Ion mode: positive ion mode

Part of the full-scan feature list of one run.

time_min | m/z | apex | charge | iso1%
9.14 | 487.108 | 3.3e1 | - | -
9.14 | 110.018 | 2.9e1 | - | -
9.14 | 489.109 | 2.5e1 | - | -
9.14 | 192.998 | 1.2e1 | - | -
9.14 | 222.050 | 1.0e1 | - | -
9.15 | 102.018 | 1.1e1 | - | -
9.17 | 130.009 | 1.6e1 | - | -
9.17 | 156.962 | 1.2e1 | - | -
9.17 | 117.958 | 1.1e1 | - | -
9.17 | 100.008 | 1.2e1 | - | -
9.18 | 186.963 | 4.5e1 | - | -
9.18 | 102.134 | 5.1e0 | - | -
9.18 | 138.983 | 5.1e0 | - | -
9.19 | 154.992 | 2.5e1 | - | -
9.19 | 111.519 | 1.7e1 | - | -
9.19 | 125.973 | 7.1e0 | - | -
9.22 | 111.983 | 3.1e1 | - | -
9.22 | 100.015 | 5.1e0 | - | -
9.23 | 143.958 | 1.7e1 | - | -
9.23 | 139.989 | 2.2e1 | - | -
9.25 | 223.996 | 8.1e0 | - | -
9.27 | 387.186 | 2.9e1 | - | -
9.27 | 171.993 | 1.2e1 | - | -
9.27 | 159.971 | 1.2e1 | - | -
9.27 | 449.259 | 6.1e0 | - | -
9.29 | 100.510 | 2.1e1 | - | -
9.30 | 158.004 | 3.2e1 | - | -
9.31 | 130.009 | 1.9e1 | - | -
9.32 | 242.886 | 5.1e0 | - | -
9.33 | 184.988 | 1.8e1 | - | -
9.33 | 143.959 | 1.4e1 | - | -
9.34 | 417.233 | 1.2e1 | - | -
9.34 | 112.517 | 1.0e1 | - | -
9.37 | 236.941 | 9.1e0 | - | -
9.38 | 154.987 | 2.1e1 | - | -
9.39 | 100.963 | 6.1e0 | - | -
9.40 | 186.958 | 4.9e1 | - | -
9.41 | 153.980 | 1.0e1 | - | -
9.41 | 137.963 | 9.1e0 | - | -
9.42 | 158.005 | 2.9e1 | - | -
9.43 | 153.975 | 7.1e0 | - | -
9.43 | 126.957 | 7.0e0 | - | -
9.45 | 130.005 | 1.1e1 | - | -
9.45 | 115.967 | 2.1e1 | - | -
9.46 | 110.019 | 3.1e1 | - | -
9.46 | 145.935 | 1.4e1 | - | -
9.47 | 102.012 | 1.3e1 | - | -
9.47 | 114.013 | 5.1e0 | - | -
9.48 | 143.965 | 1.6e1 | - | -
9.50 | 158.002 | 3.3e1 | - | -
9.50 | 117.957 | 1.1e1 | - | -
9.51 | 154.996 | 1.4e1 | - | -
9.51 | 258.889 | 1.4e1 | - | -
9.51 | 199.986 | 7.1e0 | - | -
9.52 | 115.964 | 2.4e1 | - | -
9.52 | 114.975 | 9.1e0 | - | -
9.53 | 186.955 | 4.3e1 | - | -
9.53 | 101.073 | 6.1e0 | - | -
9.54 | 241.879 | 2.1e1 | - | -
9.54 | 113.017 | 1.1e1 | - | -
9.55 | 112.959 | 1.5e1 | - | -
9.55 | 187.969 | 6.1e0 | - | -
9.56 | 130.009 | 1.6e1 | - | -
9.56 | 145.930 | 1.2e1 | - | -
9.56 | 165.987 | 9.0e0 | - | -
9.56 | 201.000 | 5.1e0 | - | -
9.59 | 110.018 | 3.3e1 | - | -
9.59 | 165.984 | 1.0e1 | - | -
9.59 | 147.961 | 5.1e0 | - | -
9.61 | 116.977 | 9.1e0 | - | -
9.61 | 100.009 | 1.0e1 | - | -
9.62 | 241.886 | 2.0e1 | - | -
9.63 | 141.960 | 4.8e1 | - | -
9.63 | 165.980 | 6.1e0 | - | -
9.64 | 111.984 | 2.3e1 | - | -
9.65 | 158.006 | 2.3e1 | - | -
9.65 | 112.518 | 1.1e1 | - | -
9.66 | 112.963 | 1.5e1 | - | -
9.66 | 171.995 | 1.2e1 | - | -
9.67 | 116.978 | 6.1e0 | - | -
9.70 | 139.989 | 2.7e1 | - | -
9.71 | 142.961 | 8.1e0 | - | -
9.72 | 141.960 | 4.1e1 | - | -
9.72 | 110.523 | 6.1e0 | - | -
9.73 | 137.963 | 4.1e0 | - | -
9.74 | 112.518 | 1.3e1 | - | -
9.74 | 147.963 | 5.1e0 | - | -
9.76 | 109.018 | 6.1e0 | - | -
9.76 | 102.094 | 6.1e0 | - | -
9.77 | 112.961 | 1.7e1 | - | -
9.77 | 101.071 | 7.2e0 | - | -
9.78 | 154.991 | 2.4e1 | - | -
9.78 | 113.015 | 9.1e0 | - | -
9.78 | 114.016 | 5.1e0 | - | -
9.80 | 111.983 | 2.2e1 | - | -
9.80 | 182.980 | 1.4e1 | - | -
9.80 | 199.998 | 6.1e0 | - | -
9.81 | 159.967 | 1.2e1 | - | -
9.82 | 130.013 | 1.6e1 | - | -
9.83 | 154.998 | 1.4e1 | - | -
